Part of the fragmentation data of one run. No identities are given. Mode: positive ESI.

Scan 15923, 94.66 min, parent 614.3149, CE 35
595.4775 [9999], 596.5850 [7724], 356.9907 [2292], 597.5837 [1821], 568.5444 [1687], 567.6241 [1665], 552.8468 [1471], 509.3663 [1402], 553.5835 [1348], 339.2242 [1321]

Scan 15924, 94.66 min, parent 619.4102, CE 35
601.3638 [9999], 425.3679 [6059], 409.3173 [2937], 559.5547 [940], 561.5349 [681], 583.5704 [609], 602.3326 [434], 361.1499 [422], 489.3925 [406], 587.2192 [402]

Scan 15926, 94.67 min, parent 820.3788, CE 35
802.6361 [9999], 673.5188 [8564], 801.8717 [6205], 691.2898 [4653], 521.2615 [1950], 655.4709 [1814], 745.4242 [1747], 343.2654 [1737], 650.3592 [1626], 495.5129 [1520]

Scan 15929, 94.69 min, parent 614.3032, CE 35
595.4503 [9999], 596.4483 [7211], 567.4254 [3239], 568.6583 [2573], 597.4048 [1806], 525.4883 [1391], 553.5231 [1388], 577.4182 [1345], 554.6750 [1312], 539.1234 [1293]

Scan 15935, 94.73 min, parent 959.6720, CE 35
799.7861 [9999], 914.1219 [5654], 639.5875 [4563], 941.4023 [4150], 922.8094 [3527], 915.1127 [2673], 757.9654 [2149], 611.8083 [2057], 854.6613 [2057], 485.4097 [2019]

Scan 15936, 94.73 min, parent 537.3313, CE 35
311.2774 [9999], 519.4474 [4597], 477.1343 [1734], 479.4049 [1407], 518.5054 [1339], 449.0505 [1267], 267.3242 [1091], 297.1265 [986], 282.2901 [959], 491.2882 [926]

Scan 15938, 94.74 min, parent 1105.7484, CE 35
1031.7783 [9999], 837.3768 [7996], 1087.5840 [7268], 998.6594 [7153], 909.7457 [5193], 460.4902 [4394], 975.6560 [3915], 852.4368 [3762], 763.8314 [3036], 508.8898 [2848]

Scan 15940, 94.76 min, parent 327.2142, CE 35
309.2822 [9999], 198.0329 [6767], 284.2610 [4536], 308.2606 [3569], 283.2693 [3054], 227.0859 [2210], 199.1111 [2198], 266.1263 [1393], 285.2998 [1365], 240.0643 [1311]

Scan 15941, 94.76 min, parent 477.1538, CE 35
449.2702 [9999], 450.2480 [6347], 287.0826 [6240], 163.0309 [5146], 459.2917 [5073], 299.1039 [3647], 393.2169 [2912], 460.2841 [2614], 191.0060 [2137], 288.2531 [1698]

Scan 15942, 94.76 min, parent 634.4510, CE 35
617.4209 [9999], 615.6031 [8578], 616.5817 [6869], 573.4813 [1081], 291.0460 [964], 614.9910 [793], 575.5873 [732], 503.3983 [707], 574.5430 [659], 598.6599 [656]

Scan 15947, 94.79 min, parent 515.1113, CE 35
497.4287 [9999], 496.3951 [7367], 431.4706 [4087], 465.3508 [3667], 505.8529 [3574], 325.2136 [3139], 483.1715 [3025], 430.8201 [2971], 441.3037 [2842], 455.4539 [2673]

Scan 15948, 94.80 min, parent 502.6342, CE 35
484.4217 [9999], 485.2928 [3667], 445.8701 [1176], 466.8312 [1139], 457.3404 [1135], 443.4229 [1038], 453.2137 [947], 402.8256 [931], 428.3232 [878], 456.2400 [867]

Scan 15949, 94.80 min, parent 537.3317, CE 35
311.3268 [9999], 281.3206 [3200], 519.4635 [2798], 267.3150 [1854], 491.2197 [1361], 518.3444 [1232], 182.1614 [1200], 297.3126 [1150], 477.5793 [950], 282.3259 [949]

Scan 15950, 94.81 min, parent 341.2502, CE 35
323.2889 [9999], 173.0200 [1118], 322.6854 [1028], 305.3306 [980], 296.3140 [855], 324.1884 [827], 247.2690 [766], 158.9912 [630], 257.2244 [595], 169.0227 [551]

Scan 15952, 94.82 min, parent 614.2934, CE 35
595.4514 [9999], 596.5515 [6899], 597.6319 [3767], 553.6001 [3174], 567.9667 [3005], 569.6340 [1971], 578.3938 [1811], 577.5090 [1704], 483.3997 [1546], 467.2592 [1476]

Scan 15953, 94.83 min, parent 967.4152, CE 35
948.6121 [9999], 949.7239 [6249], 951.0203 [5248], 604.4687 [2463], 698.6410 [2084], 649.4109 [2074], 770.7160 [1952], 710.6061 [1772], 906.4399 [1716], 641.0133 [1691]

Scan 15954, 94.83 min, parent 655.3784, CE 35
636.6589 [9999], 637.6541 [5424], 636.0530 [1202], 404.2386 [688], 594.4948 [660], 595.5135 [620], 389.4254 [523], 401.8030 [509], 619.6205 [479], 618.5377 [446]

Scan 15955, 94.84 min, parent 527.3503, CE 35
467.4855 [9999], 485.4436 [4336], 509.4233 [2946], 383.4330 [1036], 508.4142 [953], 369.3663 [686], 439.5367 [686], 499.5560 [624], 385.0729 [595], 401.4181 [595]

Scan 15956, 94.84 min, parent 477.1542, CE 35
449.2520 [9999], 163.1131 [8114], 450.3570 [8075], 459.3382 [8061], 287.1571 [6118], 460.3566 [4025], 299.0478 [3547], 190.9918 [2971], 393.1996 [2885], 419.4052 [2859]

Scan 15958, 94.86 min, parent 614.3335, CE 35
596.4318 [9999], 595.5001 [5737], 567.7120 [3083], 597.2166 [3034], 568.9544 [1738], 564.6505 [1417], 311.2953 [1335], 532.8492 [1319], 358.3098 [1224], 509.4676 [1185]

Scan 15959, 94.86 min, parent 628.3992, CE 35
568.4734 [9999], 610.6006 [5561], 586.5521 [4199], 526.4724 [3894], 508.5218 [2477], 609.6430 [2472], 611.4216 [1752], 422.3971 [1485], 567.6543 [1466], 579.4530 [1330]

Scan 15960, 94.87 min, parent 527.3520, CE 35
467.5020 [9999], 485.4848 [6796], 509.4696 [3884], 383.2535 [1476], 508.4971 [716], 439.3767 [696], 499.5286 [693], 484.7517 [643], 307.1551 [641], 369.2687 [567]

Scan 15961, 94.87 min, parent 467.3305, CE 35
449.3556 [9999], 369.3856 [9398], 383.4001 [6132], 439.4342 [5873], 355.3774 [5078], 341.3343 [3901], 368.2626 [3503], 382.3575 [3501], 339.3256 [3320], 257.2398 [3176]

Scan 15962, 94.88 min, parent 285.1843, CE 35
256.1226 [9999], 266.1910 [9472], 159.1101 [8573], 267.1867 [6703], 157.0436 [6240], 187.0459 [5341], 186.0908 [5136], 243.2156 [4148], 257.2028 [4108], 185.0930 [3813]

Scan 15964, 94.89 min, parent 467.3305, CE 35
449.4067 [9999], 369.3222 [9477], 439.4335 [8896], 383.3553 [7050], 341.2789 [6152], 355.3155 [5790], 368.2933 [5214], 271.2596 [4104], 382.3235 [3903], 339.2662 [3515]

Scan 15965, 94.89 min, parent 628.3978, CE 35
568.5206 [9999], 526.4797 [5351], 586.5673 [4748], 610.4291 [3127], 508.5042 [2746], 609.5638 [2458], 567.7632 [2245], 611.2902 [1352], 591.9952 [949], 375.3914 [784]

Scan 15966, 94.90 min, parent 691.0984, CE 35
672.7153 [9999], 673.7322 [4765], 633.7589 [3396], 632.8181 [2176], 629.6617 [2005], 647.8211 [1996], 661.5669 [1888], 457.1993 [1838], 605.4667 [1749], 459.5298 [1636]

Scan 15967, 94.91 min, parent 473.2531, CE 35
455.3891 [9999], 454.5553 [3896], 437.2107 [2807], 423.3016 [2666], 409.3525 [1689], 413.3991 [1427], 419.3672 [1420], 399.2665 [1371], 441.1813 [1341], 253.2778 [1334]

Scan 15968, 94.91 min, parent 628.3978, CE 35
568.4429 [9999], 586.3616 [5273], 526.4344 [4055], 508.4438 [3864], 611.5325 [3415], 569.5394 [3408], 610.6487 [2276], 509.4843 [1848], 587.4590 [1473], 527.4227 [1282]

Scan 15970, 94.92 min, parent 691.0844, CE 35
672.4771 [9999], 673.6169 [5424], 631.6693 [3537], 613.6741 [2215], 537.3198 [2036], 645.6865 [1974], 633.7252 [1691], 562.5771 [1576], 644.6680 [1562], 519.5628 [1505]

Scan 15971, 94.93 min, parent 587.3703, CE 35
527.4604 [9999], 569.4807 [8334], 526.4326 [7787], 485.5440 [6996], 568.5438 [4843], 467.4398 [4567], 559.6988 [4057], 545.5644 [3855], 544.5052 [2898], 570.5117 [1774]

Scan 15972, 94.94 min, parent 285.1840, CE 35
266.2253 [9999], 159.0306 [9252], 256.2401 [8983], 187.1264 [6689], 267.2059 [5659], 186.0720 [5039], 157.0408 [4697], 243.1599 [4177], 185.0686 [3359], 257.3114 [3069]

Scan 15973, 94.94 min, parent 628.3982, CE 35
568.4748 [9999], 526.5367 [5122], 569.5086 [4912], 586.3835 [4072], 611.4846 [3974], 508.4640 [3137], 610.6035 [2776], 509.4824 [1827], 587.6656 [1789], 527.5040 [1694]

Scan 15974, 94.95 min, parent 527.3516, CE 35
467.4088 [9999], 468.4763 [5932], 485.4670 [4336], 486.4973 [2632], 509.4532 [2110], 510.5399 [1350], 499.4539 [826], 383.3195 [796], 484.7035 [773], 271.2552 [758]

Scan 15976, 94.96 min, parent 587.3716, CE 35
526.4798 [9999], 485.4444 [9882], 527.5156 [9677], 569.4893 [9325], 568.6486 [6830], 545.4680 [6435], 467.4424 [5639], 559.5198 [5019], 544.4610 [3049], 499.5115 [2688]

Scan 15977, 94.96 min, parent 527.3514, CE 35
467.4370 [9999], 485.4970 [5629], 468.4506 [5336], 486.4793 [3054], 509.4598 [1501], 510.4033 [1417], 397.3552 [759], 439.4751 [689], 499.5192 [646], 429.3306 [608]

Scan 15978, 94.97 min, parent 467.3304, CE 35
369.3253 [9999], 383.3338 [8383], 439.4594 [6396], 355.2922 [5322], 449.4290 [5322], 341.2704 [4174], 370.3451 [4152], 450.4350 [4138], 384.4216 [4118], 368.3254 [4116]

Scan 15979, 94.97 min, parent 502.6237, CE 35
484.3692 [9999], 485.4752 [6567], 470.4339 [1437], 471.1616 [1423], 459.4630 [1297], 291.2640 [1257], 475.4112 [1188], 370.1326 [1146], 413.9576 [969], 466.1988 [930]

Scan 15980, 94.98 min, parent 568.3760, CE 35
508.4642 [9999], 526.4744 [7143], 550.4922 [2695], 549.5463 [1252], 509.5589 [953], 525.8107 [854], 480.4706 [842], 540.5771 [690], 467.4851 [689], 449.2813 [545]

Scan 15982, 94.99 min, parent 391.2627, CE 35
373.3070 [9999], 277.2194 [1417], 275.2398 [715], 345.3551 [262], 355.4203 [173], 259.1162 [140], 247.2463 [123], 261.1924 [115]

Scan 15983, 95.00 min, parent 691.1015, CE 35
673.5538 [9999], 672.6734 [7797], 549.3018 [3808], 628.5285 [2614], 632.7485 [2140], 631.6727 [2116], 629.4218 [2086], 644.8615 [2031], 656.8212 [1993], 472.5130 [1883]

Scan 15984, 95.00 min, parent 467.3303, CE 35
369.3216 [9999], 439.4110 [7773], 383.3628 [6884], 449.4373 [5981], 355.2930 [5571], 382.4438 [5268], 341.3336 [5078], 368.2908 [4660], 450.4181 [4660], 271.1292 [4475]

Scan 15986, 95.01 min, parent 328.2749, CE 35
310.2558 [9999], 309.2245 [9911], 199.0896 [7192], 285.2501 [6157], 284.2393 [4191], 198.1672 [4184], 228.1289 [2590], 200.0639 [2573], 227.1134 [2143], 241.2081 [1893]

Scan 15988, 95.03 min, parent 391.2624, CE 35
373.3053 [9999], 277.2532 [1489], 275.2099 [651], 345.2978 [251], 355.3476 [195], 259.2357 [138], 289.2705 [134], 247.2239 [119]

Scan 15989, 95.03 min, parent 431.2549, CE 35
413.3383 [9999], 332.2768 [2468], 311.3683 [2213], 389.4327 [2096], 375.2180 [2051], 385.2606 [2009], 317.1237 [1889], 315.2090 [1546], 371.3109 [1407], 225.1073 [1207]

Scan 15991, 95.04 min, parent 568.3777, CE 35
508.4472 [9999], 526.4918 [5488], 550.4522 [2236], 549.4074 [1659], 467.5059 [1493], 509.4992 [1111], 540.5502 [924], 358.3834 [676], 527.5070 [631], 512.5673 [481]

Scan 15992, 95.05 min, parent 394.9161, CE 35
376.2611 [9999], 377.3222 [9613], 348.2317 [5058], 349.2099 [3552], 335.2132 [2295], 367.3935 [1473], 362.2128 [1365], 278.2042 [1291], 359.0135 [1268], 293.3390 [1203]

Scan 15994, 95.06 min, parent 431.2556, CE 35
413.3707 [9999], 412.3892 [5161], 375.2968 [2873], 317.2754 [2002], 407.0054 [1993], 371.3646 [1804], 315.2420 [1681], 343.1873 [1680], 332.3487 [1418], 395.4200 [1393]

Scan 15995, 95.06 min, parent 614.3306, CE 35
595.3807 [9999], 596.5008 [9877], 567.6811 [4841], 597.3513 [3647], 553.6232 [2556], 554.6777 [2549], 576.2128 [2484], 424.4883 [2101], 565.4739 [2074], 568.6212 [1886]

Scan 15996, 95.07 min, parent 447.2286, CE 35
429.3183 [9999], 428.3661 [5156], 389.4623 [2571], 431.2809 [2490], 411.2039 [2412], 415.2187 [2165], 387.3599 [2126], 419.3142 [1789], 430.4973 [1658], 391.2391 [1356]

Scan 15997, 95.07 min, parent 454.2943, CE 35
422.2601 [9999], 380.2261 [4609], 253.2294 [3825], 225.1882 [3474], 391.2826 [3335], 421.2965 [2773], 202.1923 [2169], 207.1135 [2024], 227.1093 [1894], 436.3250 [1642]

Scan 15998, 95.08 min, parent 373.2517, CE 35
275.1954 [9999], 289.2274 [4130], 288.2124 [3979], 355.3429 [3337], 273.2151 [2580], 235.1922 [2116], 247.1773 [2091], 261.1923 [2069], 358.3035 [1915], 221.0894 [1719]

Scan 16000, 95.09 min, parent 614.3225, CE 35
596.4918 [9999], 595.4751 [9726], 567.4924 [4926], 553.4688 [3132], 569.8814 [2876], 578.4685 [2851], 597.4755 [2614], 568.5217 [2251], 389.2293 [2179], 565.0279 [1877]

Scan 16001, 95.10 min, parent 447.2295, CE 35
429.4290 [9999], 389.2966 [2942], 359.4224 [2741], 431.0983 [2187], 401.3112 [2020], 419.4639 [1836], 411.4204 [1795], 385.3596 [1362], 415.5008 [1272], 293.3320 [1231]

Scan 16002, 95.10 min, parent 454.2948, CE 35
422.2981 [9999], 380.2629 [3696], 253.1662 [3322], 225.1011 [3291], 421.4512 [2876], 207.1832 [2430], 391.2755 [2403], 202.1369 [2035], 227.1245 [1394], 435.3312 [1238]

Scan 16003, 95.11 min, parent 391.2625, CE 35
373.3016 [9999], 374.2817 [5058], 277.2370 [2047], 275.2338 [749], 278.2258 [583], 276.3212 [355], 345.3073 [194], 259.2484 [136], 247.2151 [133], 346.3040 [110]

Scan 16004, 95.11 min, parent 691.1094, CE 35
673.5029 [9999], 672.4152 [7773], 633.5956 [3481], 655.6737 [2917], 631.5330 [2761], 632.6872 [2746], 654.8417 [2705], 574.5293 [2688], 630.5907 [2485], 549.3483 [2279]

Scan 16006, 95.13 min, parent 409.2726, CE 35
391.2978 [9999], 283.1985 [6816], 267.2254 [5932], 381.2859 [4719], 373.3452 [2529], 351.2451 [2390], 239.1919 [2378], 302.3299 [2119], 363.3594 [2004], 249.1747 [1966]

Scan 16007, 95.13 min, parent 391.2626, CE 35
373.3223 [9999], 374.3470 [5400], 277.2153 [2044], 275.1673 [774], 278.2262 [654], 276.2020 [369], 345.3857 [218], 247.2023 [132], 346.3401 [128], 355.3433 [127]

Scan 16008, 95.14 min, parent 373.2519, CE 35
275.2982 [9999], 289.2078 [4960], 288.1746 [4023], 247.1841 [3142], 345.3096 [2986], 273.2052 [2822], 274.3342 [2440], 355.3303 [2430], 235.2164 [2352], 259.1571 [2220]

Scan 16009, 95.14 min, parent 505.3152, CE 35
177.0070 [9999], 487.5710 [796], 486.8478 [573], 431.2880 [558], 144.9958 [520], 251.1818 [470], 459.2567 [287], 447.4720 [258], 417.2536 [250], 445.3862 [144]

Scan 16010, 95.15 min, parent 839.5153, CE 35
821.7215 [9999], 820.9138 [9970], 431.4819 [8502], 532.7682 [6266], 657.6367 [4155], 807.6647 [3793], 437.3094 [3692], 793.1397 [3517], 639.1537 [3301], 537.2961 [3287]

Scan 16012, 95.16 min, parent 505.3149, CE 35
176.9975 [9999], 487.3958 [1175], 144.9130 [980], 251.0899 [419], 486.5373 [352], 447.3287 [334], 417.3440 [238], 473.4141 [225], 431.3806 [217], 459.5054 [184]

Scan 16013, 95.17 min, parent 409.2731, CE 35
391.3208 [9999], 283.1770 [5346], 267.1175 [3278], 381.4408 [2922], 302.2956 [2208], 239.1505 [2021], 249.1326 [1786], 351.3521 [1566], 317.3094 [1551], 376.3877 [1276]

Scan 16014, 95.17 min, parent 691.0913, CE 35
672.5194 [9999], 673.4919 [4384], 631.7104 [2907], 647.5228 [2685], 562.1932 [1854], 589.3540 [1382], 631.0806 [1334], 633.0557 [1296], 634.0850 [1254], 544.7593 [1189]

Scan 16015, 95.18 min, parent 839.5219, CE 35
431.4039 [9999], 821.4046 [5666], 795.4872 [4544], 793.3235 [3300], 658.0359 [3072], 709.3776 [3007], 607.8038 [2711], 702.5307 [2602], 820.4409 [2197], 410.8196 [2131]

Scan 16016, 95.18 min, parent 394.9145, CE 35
377.3533 [9999], 376.2721 [8173], 348.2148 [4213], 349.3274 [2458], 337.1610 [1815], 335.2396 [1701], 351.2575 [1427], 353.2884 [1335], 334.3303 [1240], 223.1780 [1222]

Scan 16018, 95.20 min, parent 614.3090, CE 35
596.4958 [9999], 595.4228 [7524], 567.7135 [4716], 553.4623 [4023], 578.6099 [3327], 597.5352 [3235], 554.6057 [3056], 355.0217 [2624], 555.4775 [2044], 568.5547 [1726]

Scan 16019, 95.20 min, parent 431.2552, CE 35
414.3297 [9999], 413.2717 [3903], 317.1964 [2683], 318.2899 [1876], 375.4519 [1698], 390.6513 [1625], 415.4068 [1344], 396.2192 [995], 376.3866 [964], 315.3005 [913]

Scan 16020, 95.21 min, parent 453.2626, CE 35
435.3281 [9999], 421.3092 [8158], 243.1172 [6137], 434.4143 [2234], 311.1335 [1737], 343.1996 [1581], 407.2514 [1537], 313.3217 [1515], 344.3217 [1313], 257.1176 [1188]

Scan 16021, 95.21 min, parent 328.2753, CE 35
310.2925 [9999], 309.2680 [7909], 268.2585 [5952], 199.0779 [2206], 285.2559 [1710], 284.2882 [1499], 228.1115 [1156], 198.0567 [1108], 227.0648 [1100], 286.2932 [1069]

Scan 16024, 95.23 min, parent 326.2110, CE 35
198.0503 [9999], 284.2736 [6049], 308.2517 [5107], 283.2097 [4204], 240.2316 [1927], 227.0728 [1877], 226.1169 [1780], 298.3716 [1643], 266.2641 [1618], 182.0743 [1166]

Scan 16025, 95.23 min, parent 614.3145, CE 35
595.5530 [9999], 596.6013 [5966], 597.4312 [3012], 553.5792 [2925], 423.4159 [2400], 356.1439 [2370], 579.4863 [2252], 511.1876 [2232], 425.2454 [2168], 568.4824 [2120]

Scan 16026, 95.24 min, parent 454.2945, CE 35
422.3180 [9999], 423.3087 [6015], 253.1656 [4338], 202.1742 [2228], 380.2544 [2137], 437.3057 [2015], 225.1315 [1767], 436.3576 [1544], 254.1418 [1329], 227.2327 [1315]

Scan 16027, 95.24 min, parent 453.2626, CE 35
435.3564 [9999], 243.1220 [5497], 421.3438 [4624], 257.2398 [983], 311.2440 [978], 420.7396 [940], 313.2405 [753], 344.3277 [720], 434.3394 [719], 343.2814 [698]

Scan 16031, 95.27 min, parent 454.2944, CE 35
422.2674 [9999], 423.3132 [9071], 253.1024 [5493], 202.1596 [3020], 437.3654 [2878], 380.2702 [2077], 381.3665 [1700], 227.0863 [1566], 225.1594 [1509], 254.1569 [1471]

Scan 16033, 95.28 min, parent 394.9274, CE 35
377.2780 [9999], 376.3021 [8442], 348.2554 [4958], 350.3710 [2317], 349.3424 [2023], 337.3082 [1897], 367.4077 [1346], 307.1732 [1274], 200.1402 [1081], 353.3171 [1046]

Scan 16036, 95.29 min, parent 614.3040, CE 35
596.3818 [9999], 595.4156 [9203], 555.5170 [3144], 597.3742 [3025], 567.4551 [2580], 577.4338 [2575], 568.5596 [2319], 357.2626 [2160], 581.4008 [2160], 553.3658 [2085]

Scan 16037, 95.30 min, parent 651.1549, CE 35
271.1216 [9999], 519.1818 [6620], 633.6519 [877], 632.3568 [821], 433.2284 [777], 509.3806 [684], 633.0078 [558], 591.4639 [468], 565.1800 [461], 475.1254 [401]

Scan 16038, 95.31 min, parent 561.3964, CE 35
543.4874 [9999], 389.3050 [6586], 447.5175 [4170], 542.5453 [3718], 331.3728 [3689], 529.3253 [2722], 501.5089 [2632], 394.3533 [2210], 503.4584 [1897], 517.4456 [1800]

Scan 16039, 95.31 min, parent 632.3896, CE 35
614.5511 [9999], 613.8065 [5571], 491.5120 [4189], 596.5853 [446], 573.5372 [435], 615.6229 [423], 571.3500 [382], 570.0599 [363], 460.4380 [308], 483.7234 [288]

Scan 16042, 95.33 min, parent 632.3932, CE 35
614.5044 [9999], 491.4344 [3772], 613.6389 [2003], 597.2607 [336], 587.4232 [263], 603.6282 [262], 488.4551 [248], 572.5629 [232], 279.0993 [213], 461.5070 [202]

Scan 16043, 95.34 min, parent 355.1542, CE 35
287.1515 [9999], 267.0049 [3798], 337.3804 [3276], 336.2632 [3257], 314.0077 [1483], 219.0666 [1401], 313.3150 [1034], 331.0451 [690], 284.9749 [672], 327.2325 [404]

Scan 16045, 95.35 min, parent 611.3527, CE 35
355.1665 [9999], 593.5325 [9159], 356.1944 [4172], 592.4879 [3022], 415.1764 [2369], 281.2393 [1682], 551.5188 [1643], 267.0724 [1338], 268.0643 [929], 579.4793 [854]

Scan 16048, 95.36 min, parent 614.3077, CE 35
595.5076 [9999], 596.4142 [7904], 597.3008 [6010], 567.8672 [3598], 577.6317 [3071], 553.4001 [2837], 334.3022 [2820], 352.2388 [2293], 357.2991 [2201], 582.6716 [1875]

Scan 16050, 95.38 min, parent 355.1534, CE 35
287.1004 [9999], 336.3685 [2060], 267.0072 [1831], 337.2180 [1528], 219.0710 [1484], 313.8960 [832], 313.1553 [583], 284.9860 [390], 331.1752 [303], 256.2239 [197]

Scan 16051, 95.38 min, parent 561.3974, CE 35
543.4031 [9999], 389.3386 [8544], 542.4996 [7104], 529.3405 [4128], 331.2856 [3794], 503.5137 [3725], 501.5160 [3464], 333.3638 [3178], 447.4493 [2798], 530.3732 [2715]

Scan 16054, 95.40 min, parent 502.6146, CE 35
484.3858 [9999], 485.3301 [5185], 402.3325 [1632], 443.3996 [1382], 456.2456 [1305], 466.2897 [1070], 428.5022 [1059], 459.7390 [1007], 453.0593 [970], 470.4938 [964]

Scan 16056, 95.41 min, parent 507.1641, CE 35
193.0463 [9999], 165.1177 [5742], 489.3161 [2717], 176.9816 [1501], 488.4749 [1446], 447.3573 [992], 449.2526 [919], 419.3743 [721], 381.2926 [590], 161.0507 [575]

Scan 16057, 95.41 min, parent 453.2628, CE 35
422.3002 [9999], 435.3194 [6503], 243.0474 [5224], 436.3337 [4821], 253.1994 [4130], 421.3195 [3403], 380.2398 [2593], 225.1319 [1792], 244.0864 [1711], 227.2094 [1666]

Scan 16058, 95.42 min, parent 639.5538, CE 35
389.3373 [9999], 406.9527 [9926], 621.5580 [8686], 622.5591 [7099], 387.2949 [4558], 390.3629 [3691], 371.3998 [2868], 623.4611 [2783], 553.5119 [2549], 369.4301 [2387]

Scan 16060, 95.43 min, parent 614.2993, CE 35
596.5225 [9999], 595.4245 [7480], 567.6910 [3838], 597.3700 [3318], 568.4101 [3069], 554.6109 [2531], 555.5401 [1848], 553.5262 [1797], 385.3872 [1656], 453.2953 [1496]

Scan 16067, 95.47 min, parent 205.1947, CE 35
149.0820 [9999], 135.0271 [3794], 109.0101 [2710], 121.0164 [2495], 95.0726 [1993], 163.0391 [1246], 123.0708 [1042], 107.0527 [607], 81.0528 [494], 177.2150 [423]

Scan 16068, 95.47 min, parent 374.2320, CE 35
222.0809 [9999], 328.2767 [5561], 304.2852 [2795], 346.1526 [2427], 275.2423 [1843], 356.3529 [1317], 300.3585 [1236], 355.3607 [1029], 274.2039 [841], 318.3657 [840]

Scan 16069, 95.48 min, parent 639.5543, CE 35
389.4643 [9999], 621.5847 [9091], 406.8676 [7695], 622.5554 [5663], 611.5827 [4272], 387.2895 [3891], 371.3521 [2900], 369.3805 [2627], 623.4240 [2202], 407.9572 [2185]

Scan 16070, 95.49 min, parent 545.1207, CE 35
526.4222 [9999], 527.4417 [7070], 485.3458 [2097], 517.5732 [1648], 501.5904 [1644], 471.3596 [1424], 502.5222 [1418], 341.2640 [1248], 508.8115 [1222], 503.5179 [1203]

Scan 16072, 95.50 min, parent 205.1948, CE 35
149.0581 [9999], 135.0357 [3693], 108.9869 [2568], 121.0921 [2248], 95.0204 [1889], 163.0820 [1404], 123.0471 [961], 106.9565 [685], 81.0556 [551], 177.2155 [350]

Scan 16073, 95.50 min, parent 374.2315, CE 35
222.1226 [9999], 328.2543 [9921], 346.2955 [3867], 304.2969 [2416], 356.4342 [2023], 355.4210 [1598], 275.2664 [1523], 300.2083 [1429], 176.0582 [840], 218.1049 [724]

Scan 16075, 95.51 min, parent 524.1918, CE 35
505.4280 [9999], 506.4478 [4787], 465.4918 [2433], 482.7202 [2361], 463.2961 [2240], 351.4189 [2232], 339.2911 [1653], 184.1671 [1279], 334.8754 [1234], 492.7922 [1233]

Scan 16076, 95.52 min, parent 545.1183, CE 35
526.4588 [9999], 527.4133 [7367], 485.5674 [1722], 456.8250 [1226], 483.6909 [1224], 498.4932 [1175], 500.7203 [1150], 373.3886 [1138], 495.4142 [1117], 399.4001 [983]

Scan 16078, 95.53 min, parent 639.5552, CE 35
621.5211 [9999], 389.3982 [8412], 406.8289 [5385], 387.2029 [2357], 611.5919 [2033], 579.4802 [1776], 553.4125 [1670], 369.3046 [1546], 620.3999 [1521], 607.4885 [1213]

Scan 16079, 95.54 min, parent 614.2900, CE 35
596.4028 [9999], 595.4220 [9965], 567.5291 [6606], 334.2820 [4531], 597.4291 [4201], 553.3859 [3779], 545.4714 [3730], 357.0820 [3650], 352.1273 [3542], 585.4529 [3059]

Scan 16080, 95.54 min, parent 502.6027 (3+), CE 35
484.3006 [9999], 485.2343 [8808], 471.1506 [1982], 466.2697 [1805], 428.4250 [1473], 410.2223 [1373], 456.5669 [1371], 313.1014 [1011], 386.4578 [942], 445.4888 [881]

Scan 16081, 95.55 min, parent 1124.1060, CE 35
524.5019 [9999], 1088.0437 [3645], 1063.9594 [2934], 917.4750 [2856], 1073.5603 [2834], 915.3969 [2800], 1105.6768 [2751], 907.8844 [2580], 525.5627 [2391], 1079.7738 [2344]

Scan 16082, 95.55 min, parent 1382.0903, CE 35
1349.9133 [9999], 737.5835 [6801], 965.5049 [2944], 1317.6049 [2800], 851.4133 [2566], 1245.9150 [2003], 1351.8359 [1871], 1252.2589 [1470]

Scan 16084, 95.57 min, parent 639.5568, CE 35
621.5131 [9999], 389.2901 [8632], 406.8005 [6201], 387.2581 [3552], 611.5211 [2158], 620.4941 [1753], 579.4728 [1675], 369.2437 [1583], 553.6387 [1063], 603.3891 [1010]

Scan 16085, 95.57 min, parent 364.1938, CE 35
157.9341 [9999], 318.1738 [4253], 226.1286 [2514], 260.2929 [2282], 200.1056 [2179], 346.2545 [2098], 160.0991 [1667], 111.9611 [1424], 345.3472 [1323], 336.3729 [1116]

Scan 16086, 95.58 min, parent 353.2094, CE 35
335.2723 [9999], 255.2206 [8539], 203.1488 [5668], 269.1744 [4167], 191.1894 [2507], 253.2882 [2380], 271.2357 [2190], 311.2716 [2142], 297.3033 [1892], 149.0927 [1636]

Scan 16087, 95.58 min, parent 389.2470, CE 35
361.2983 [9999], 371.4211 [6879], 205.1156 [3230], 233.1750 [3008], 343.1842 [1869], 370.6990 [1399], 347.2803 [998], 157.0816 [909], 215.0844 [814], 333.3524 [810]

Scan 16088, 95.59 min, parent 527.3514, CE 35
485.5108 [9999], 467.3669 [9232], 509.4461 [5493], 499.4731 [1957], 508.4561 [1919], 439.4066 [1618], 429.4009 [1428], 498.4880 [1282], 387.3356 [1155], 368.2959 [1127]

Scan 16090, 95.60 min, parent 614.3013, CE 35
595.3952 [9999], 596.4506 [7446], 597.4462 [3171], 583.2921 [2549], 357.2192 [2534], 358.3228 [2270], 334.2624 [2143], 568.7875 [1994], 509.4584 [1738], 578.5340 [1723]

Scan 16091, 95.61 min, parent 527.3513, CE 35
467.5556 [9999], 485.5276 [9511], 509.4827 [7631], 508.5493 [3532], 484.8487 [2118], 498.8003 [2010], 429.4067 [1675], 385.1815 [1656], 439.1748 [1562], 381.2463 [1523]

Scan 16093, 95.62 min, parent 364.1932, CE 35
158.0628 [9999], 318.1584 [4069], 346.2432 [2785], 260.2513 [2607], 345.2551 [2580], 200.0775 [2428], 226.1207 [2026], 111.9770 [1799], 160.0607 [1418], 174.1636 [1207]

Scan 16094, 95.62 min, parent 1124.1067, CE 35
426.3862 [9999], 525.5233 [5214], 727.3726 [4311], 1079.8533 [4301], 1080.9012 [3567], 967.1156 [3286], 1105.2190 [3183], 980.0131 [2956], 831.4843 [2881], 892.1530 [2697]

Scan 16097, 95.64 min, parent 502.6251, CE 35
484.3774 [9999], 410.4864 [5888], 485.4300 [5327], 354.3786 [1819], 471.2249 [1578], 459.4315 [1219], 403.2318 [1120], 370.2709 [849], 443.6865 [680], 445.3344 [674]

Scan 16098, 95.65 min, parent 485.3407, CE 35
467.4732 [9999], 457.4494 [6484], 387.3983 [3884], 359.3515 [3789], 343.3143 [2634], 386.4443 [2240], 439.4010 [1761], 369.3104 [1697], 373.3790 [1611], 233.2035 [1532]

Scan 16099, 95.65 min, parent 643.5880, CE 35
625.6138 [9999], 585.4846 [3276], 624.5951 [3098], 613.5677 [2462], 583.3826 [1896], 612.7985 [1896], 569.2022 [1627], 607.5103 [1371], 489.5320 [1334], 409.3418 [1291]

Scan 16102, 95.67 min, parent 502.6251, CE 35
484.4068 [9999], 410.4797 [5146], 485.4011 [4458], 428.2910 [2340], 409.7252 [1072], 459.4700 [889], 453.0005 [815], 353.3410 [783], 467.2898 [726], 343.1136 [725]

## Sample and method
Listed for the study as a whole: Petroselinum crispum, blank sample
Mass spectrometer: LTQ-FT (Thermo Fisher Scientific)
Sample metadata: treatment: cultivation shelf grown; organism: Petroselinum crispum; tissue: root
Project: LC-MS analysis of parsley
Accession: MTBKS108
